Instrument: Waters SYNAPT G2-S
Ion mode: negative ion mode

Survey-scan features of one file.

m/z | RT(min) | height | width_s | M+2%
339.163 | 7.84 | 2.1e2 | 8 | -
863.547 | 7.84 | 2.0e2 | 6 | -
281.139 | 7.86 | 1.0e3 | 50 | -
225.113 | 7.86 | 6.7e2 | 38 | -
831.658 | 7.86 | 5.6e2 | 31 | -
187.134 | 7.86 | 4.1e2 | 11 | -
179.108 | 7.86 | 3.6e2 | 10 | -
307.157 | 7.86 | 3.4e2 | 8 | -
538.317 | 7.86 | 3.2e2 | 8 | -
233.120 | 7.86 | 3.0e2 | 12 | -
847.543 | 7.86 | 2.1e2 | 10 | -
617.271 | 7.87 | 3.7e2 | 9 | -
461.125 | 7.87 | 3.6e2 | 26 | -
199.134 | 7.87 | 3.6e2 | 15 | -
518.249 | 7.87 | 3.5e2 | 21 | -
846.675 | 7.87 | 3.5e2 | 13 | -
305.247 | 7.87 | 3.3e2 | 16 | -
731.579 | 7.87 | 2.1e2 | 8 | -
480.300 | 7.90 | 1.0e3 | 12 | -
321.170 | 7.90 | 4.7e2 | 22 | -
343.152 | 7.90 | 3.6e2 | 9 | -
776.531 | 7.90 | 3.4e2 | 11 | -
815.504 | 7.90 | 3.1e2 | 8 | -
328.237 | 7.90 | 2.9e2 | 17 | -
267.121 | 7.90 | 2.8e2 | 8 | -
219.104 | 7.90 | 2.8e2 | 16 | -
730.255 | 7.90 | 2.8e2 | 12 | -
321.210 | 7.90 | 2.4e2 | 14 | -
614.268 | 7.92 | 1.4e3 | 84 | -
283.111 | 7.92 | 1.2e3 | 6 | -
832.613 | 7.92 | 7.3e2 | 15 | -
729.243 | 7.92 | 3.4e2 | 22 | -
876.674 | 7.92 | 2.8e2 | 18 | -
608.321 | 7.92 | 2.7e2 | 11 | -
307.194 | 7.92 | 2.3e2 | 8 | -
697.358 | 7.94 | 6.9e2 | 9 | -
395.207 | 7.94 | 5.0e2 | 14 | -
769.556 | 7.94 | 3.5e2 | 12 | -
221.154 | 7.94 | 2.1e2 | 4 | -
178.067 | 7.95 | 1.3e3 | 89 | -
772.226 | 7.95 | 1.0e3 | 60 | -
558.236 | 7.95 | 4.8e2 | 29 | -
280.237 | 7.95 | 3.8e2 | 28 | -
664.284 | 7.95 | 3.2e2 | 12 | -
560.232 | 7.95 | 2.9e2 | 20 | -
626.224 | 7.95 | 2.8e2 | 8 | -
902.541 | 7.95 | 2.5e2 | 8 | -
682.254 | 7.97 | 8.8e2 | 82 | -
327.217 | 7.97 | 5.6e2 | 7 | -
908.201 | 7.97 | 4.1e2 | 52 | -
817.658 | 7.97 | 3.8e2 | 50 | -
615.276 | 7.97 | 3.4e2 | 11 | -
723.372 | 7.97 | 2.6e2 | 13 | -
933.530 | 7.97 | 2.5e2 | 11 | -
687.544 | 7.97 | 2.4e2 | 20 | -
884.541 | 7.99 | 4.9e2 | 8 | -
153.092 | 7.99 | 4.8e2 | 36 | -
308.099 | 7.99 | 3.6e2 | 25 | -
1022.523 | 7.99 | 3.5e2 | 21 | -
717.347 | 7.99 | 3.0e2 | 8 | -
167.975 | 7.99 | 2.3e2 | 5 | -
233.118 | 8.00 | 4.4e2 | 23 | -
924.494 | 8.00 | 4.1e2 | 30 | -
830.677 | 8.00 | 4.1e2 | 12 | -
291.163 | 8.00 | 3.2e2 | 10 | -
361.166 | 8.02 | 1.3e3 | 5 | -
890.691 | 8.02 | 7.2e2 | 37 | -
285.117 | 8.02 | 5.6e2 | 4 | -
806.595 | 8.02 | 4.9e2 | 7 | -
441.225 | 8.02 | 4.2e2 | 9 | -
167.108 | 8.02 | 3.9e2 | 7 | -
637.269 | 8.02 | 3.6e2 | 7 | -
702.226 | 8.02 | 3.5e2 | 38 | -
818.232 | 8.02 | 3.2e2 | 9 | -
343.156 | 8.02 | 3.2e2 | 14 | -
731.580 | 8.02 | 2.9e2 | 9 | -
862.662 | 8.02 | 2.9e2 | 6 | -
862.572 | 8.02 | 2.5e2 | 13 | -
750.522 | 8.04 | 8.8e2 | 16 | -
634.237 | 8.04 | 6.4e2 | 9 | -
846.690 | 8.04 | 5.9e2 | 38 | -
312.634 | 8.04 | 5.2e2 | 16 | -
816.520 | 8.04 | 4.6e2 | 13 | -
794.575 | 8.04 | 4.1e2 | 6 | -
329.234 | 8.04 | 2.9e2 | 11 | -
726.545 | 8.04 | 2.9e2 | 11 | -
815.509 | 8.04 | 2.6e2 | 10 | -
474.263 | 8.04 | 2.4e2 | 27 | -
435.207 | 8.06 | 7.0e2 | 5 | -
792.525 | 8.06 | 2.5e2 | 7 | -
790.544 | 8.08 | 1.4e3 | 5 | -
357.141 | 8.08 | 1.2e3 | 92 | -
379.123 | 8.08 | 8.0e2 | 70 | -
750.241 | 8.08 | 6.9e2 | 26 | -
1021.520 | 8.08 | 6.9e2 | 20 | -
911.567 | 8.08 | 6.3e2 | 25 | -
530.321 | 8.08 | 5.3e2 | 26 | -
265.148 | 8.08 | 5.1e2 | 5 | -
680.240 | 8.08 | 4.3e2 | 13 | -
843.578 | 8.08 | 3.2e2 | 7 | -
